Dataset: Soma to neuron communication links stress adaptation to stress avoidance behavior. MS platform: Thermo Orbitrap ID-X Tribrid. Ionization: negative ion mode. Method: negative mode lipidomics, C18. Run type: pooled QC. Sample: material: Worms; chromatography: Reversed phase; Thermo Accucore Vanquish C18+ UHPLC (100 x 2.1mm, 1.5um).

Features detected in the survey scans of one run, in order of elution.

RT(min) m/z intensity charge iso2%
20.95 966.805 1.6e5 - -
20.98 901.749 8.1e4 1 -
21.00 967.809 6.3e4 - -
21.00 965.802 2.6e5 - -
21.01 915.765 8.9e4 1 -
21.05 941.780 4.8e4 1 -
21.07 929.780 1.1e5 1 23
21.10 955.796 5.5e4 1 26
21.10 903.765 5.0e4 1 22
21.15 917.781 6.1e4 1 22
21.17 929.781 9.7e4 - -
21.19 993.833 2.9e5 1 23
21.22 943.796 1.4e5 1 24
21.24 990.626 3.6e5 1 17
21.26 287.984 4.6e4 - -
21.27 957.811 1.0e5 - -
21.29 931.796 7.5e4 1 20
21.29 958.815 5.6e4 - -
21.34 945.811 4.3e4 1 29
21.36 341.145 5.1e4 - -
21.36 1021.864 2.0e5 1 23
21.36 368.242 4.7e4 - -
21.38 971.827 1.1e5 1 26
21.40 350.010 1.7e5 1 -
21.40 305.987 7.9e4 - -
21.41 1018.657 1.6e5 1 18
21.45 959.827 6.1e4 1 24
21.50 293.176 3.6e5 - -
21.50 286.036 6.6e4 - -
21.51 286.000 3.1e5 1 -
21.51 310.202 2.0e5 1 -
21.51 289.034 8.3e4 - -
21.52 288.998 3.3e5 - -
21.53 287.984 5.1e4 - -
21.55 1046.689 5.8e4 1 -
21.59 288.003 5.4e4 - -
21.59 301.973 4.4e4 - -
21.62 263.950 2.1e5 - -
21.62 474.964 5.6e4 - -
21.62 990.833 5.1e4 1 24
21.62 283.254 5.3e4 - -
21.63 311.186 1.2e5 1 -
21.65 283.255 4.9e4 - -
21.70 1222.043 1.2e5 1 29
21.71 432.953 9.8e4 - -
21.72 292.192 9.7e4 - -
21.73 1004.849 5.9e4 1 24
21.75 265.947 8.1e4 - -
21.76 341.966 1.0e5 1 -
21.77 285.271 1.3e5 - -
21.78 1018.865 5.6e4 - -
21.79 283.255 5.2e4 - -
21.82 299.259 4.6e4 - -
21.84 255.240 4.8e4 - -
21.85 1304.167 1.1e5 1 51
21.85 1250.074 9.8e4 1 -
21.85 1307.139 8.0e4 1 51
21.85 372.972 7.8e4 - -
21.86 507.354 1.2e5 - -
21.86 311.295 8.8e4 - -
21.89 283.254 5.7e4 - -
21.94 290.969 3.0e5 - -
21.98 346.260 1.7e5 - -
21.99 391.289 5.2e4 - -
22.04 283.255 7.1e4 - -
22.04 275.165 4.3e4 - -
22.05 389.292 8.6e4 - -
22.05 301.217 7.2e4 - -
22.07 369.283 8.3e4 - -
22.15 473.218 4.8e4 - -
22.18 391.315 6.8e4 - -
22.19 399.330 4.4e4 - -
22.33 255.154 4.4e4 - -
22.33 297.989 5.0e4 - -
22.35 385.314 5.8e4 - -
22.38 283.255 5.2e4 - -
22.41 417.322 1.5e5 - -
22.45 283.255 5.9e4 - -
22.51 283.255 5.9e4 - -
22.53 391.306 8.8e4 - -
22.62 283.275 6.4e4 - -
22.65 311.169 5.4e4 - -
22.67 277.181 1.5e5 - -
22.80 283.256 5.1e4 - -
22.81 283.273 7.5e4 - -
22.81 283.255 5.3e4 - -
22.81 255.240 5.2e4 - -
22.81 299.202 8.9e4 - -
22.89 283.256 5.2e4 - -
22.96 451.325 9.8e4 - -
22.96 283.256 4.8e4 - -
23.00 292.025 8.1e4 - -
23.07 283.255 5.3e4 - -
23.08 271.228 5.3e4 - -
23.27 265.148 6.1e4 - -
23.38 283.254 5.5e4 - -
23.42 613.559 4.8e4 - -
23.43 283.256 5.6e4 - -
23.57 283.255 5.3e4 - -
23.76 283.256 5.3e4 - -
23.77 387.956 6.2e4 - -
23.81 325.184 6.3e4 - -
23.86 283.256 5.8e4 - -
23.92 283.254 5.0e4 - -
23.97 283.255 4.7e4 - -
24.10 283.256 4.7e4 - -
24.15 283.254 5.3e4 - -
24.23 283.255 6.0e4 - -
24.41 283.256 5.1e4 - -
24.47 366.270 7.5e4 - -
24.54 283.272 4.6e4 - -
24.67 463.346 6.3e4 - -
24.75 283.274 4.4e4 - -
24.84 283.255 4.5e4 - -
24.86 283.256 5.5e4 - -
25.00 283.255 5.7e4 - -
25.09 283.256 5.0e4 - -
25.23 365.267 3.0e5 - -
25.25 283.254 4.6e4 - -
25.64 283.256 4.9e4 - -
25.70 365.956 6.0e4 - -
25.75 283.256 4.3e4 - -
25.82 337.236 1.7e5 - -
25.82 447.270 9.8e4 - -
25.85 280.979 8.4e4 - -
25.86 452.016 6.0e4 - -
25.87 390.000 1.5e5 - -
25.93 392.975 5.4e4 - -
25.93 529.273 4.5e4 - -
26.00 265.048 1.5e5 - -
26.00 419.239 6.2e4 - -
26.03 283.255 4.7e4 - -
26.04 367.038 1.8e5 - -
26.05 474.978 4.3e4 - -
26.07 285.036 1.5e5 - -
26.12 683.101 7.1e4 - -
26.30 255.048 4.9e4 - -
26.31 444.984 5.2e4 - -
26.32 291.007 1.8e5 - -
26.32 449.041 1.4e5 - -
26.32 307.997 1.2e5 - -
26.32 369.997 1.1e5 - -
26.32 531.045 9.2e4 1 -
26.32 362.981 8.4e4 - -
26.32 613.048 8.4e4 - -
26.32 718.012 5.1e4 - -
26.32 526.988 4.5e4 - -
26.32 355.995 4.4e4 - -
26.34 797.041 2.6e5 - -
26.34 373.010 2.2e5 - -
26.34 537.016 1.7e5 - -
26.34 481.982 1.6e5 - -
26.34 317.977 1.6e5 - -
26.34 480.985 1.5e5 - -
26.34 455.013 1.5e5 - -
26.34 398.982 1.5e5 - -
26.34 472.003 1.4e5 - -
26.34 399.979 1.4e5 - -
26.34 316.979 1.4e5 - -
26.34 554.007 1.2e5 - -
26.34 403.021 9.0e4 - -
26.34 619.019 9.0e4 - -
26.34 463.012 8.5e4 - -
26.34 636.009 8.4e4 - -
26.34 321.018 7.4e4 - -
26.34 701.022 7.2e4 - -
26.34 485.024 6.6e4 - -
26.34 477.270 5.9e4 - -
26.34 567.027 5.9e4 - -
26.34 459.260 5.7e4 - -
26.34 400.977 5.3e4 - -
26.34 545.015 5.3e4 - -
26.34 294.987 5.3e4 - -
26.34 319.002 5.2e4 - -
26.34 449.203 5.2e4 - -
26.34 563.986 5.0e4 - -
26.34 549.292 4.9e4 - -
26.34 437.239 4.8e4 - -
26.34 519.281 4.6e4 - -
26.34 498.019 4.6e4 - -
26.34 649.029 4.4e4 - -
26.37 757.026 3.0e5 - -
26.37 675.023 2.7e5 - -
26.37 839.028 1.6e5 - -
26.37 391.197 1.4e5 1 -
26.37 299.006 1.4e5 - -
26.37 407.192 1.3e5 1 -
26.37 375.202 1.1e5 1 -
26.37 567.006 1.0e5 - -
26.37 447.223 9.9e4 1 -
26.37 350.161 9.5e4 1 -
26.37 403.000 9.2e4 - -
26.37 419.228 9.2e4 - -
26.37 381.009 9.0e4 - -
26.37 461.239 8.8e4 - -
26.37 449.239 8.5e4 - -
26.37 485.003 8.5e4 - -
26.37 562.988 8.1e4 - -
26.37 435.223 8.1e4 - -
26.37 465.234 8.0e4 - -
26.37 489.270 7.9e4 - -
26.37 379.197 7.6e4 - -
26.37 433.244 7.6e4 - -
26.37 453.234 7.3e4 - -
26.37 395.192 6.8e4 - -
26.37 405.213 6.8e4 - -
26.37 493.265 6.8e4 - -
26.37 481.229 6.7e4 - -
26.37 475.255 6.6e4 - -
26.37 389.218 6.6e4 - -
26.37 649.010 6.4e4 - -
26.37 463.218 6.3e4 - -
26.37 547.276 6.1e4 - -
26.37 491.249 6.1e4 - -
26.37 401.005 5.9e4 - -
26.37 487.255 5.8e4 - -
26.37 482.980 5.7e4 - -
26.37 318.974 5.6e4 - -
26.37 509.260 5.5e4 - -
26.37 690.995 5.3e4 - -
26.37 523.276 5.2e4 - -
26.37 535.276 4.9e4 - -
26.37 473.275 4.8e4 - -
26.37 517.265 4.8e4 - -
26.37 505.265 4.8e4 - -
26.37 320.997 4.7e4 - -
26.37 563.307 4.5e4 - -
26.37 535.312 4.5e4 - -
26.37 533.297 4.4e4 - -
26.37 539.271 4.4e4 - -
26.37 457.244 4.4e4 - -
26.37 373.223 4.3e4 - -
26.39 593.020 3.3e5 1 -
26.39 511.017 1.4e5 - -
26.39 799.014 1.1e5 1 -
26.42 509.022 6.8e4 - -
26.44 446.954 1.5e5 - -
26.44 345.015 1.0e5 - -
26.44 528.957 9.4e4 - -
26.44 427.019 8.0e4 - -
26.44 610.960 5.1e4 - -
26.46 282.948 3.2e5 - -
26.46 364.951 2.0e5 - -
26.46 410.987 4.5e4 - -
26.46 492.990 4.7e4 - -
26.47 276.874 7.0e4 - -
26.48 342.876 6.3e4 - -
26.48 424.879 5.1e4 - -
26.48 260.873 9.3e4 - -
26.50 272.883 6.3e4 - -
26.51 256.866 5.4e4 - -
26.52 358.946 4.5e4 - -
26.54 447.034 5.2e4 - -
26.56 365.031 4.9e4 - -
26.57 283.028 1.0e5 - -
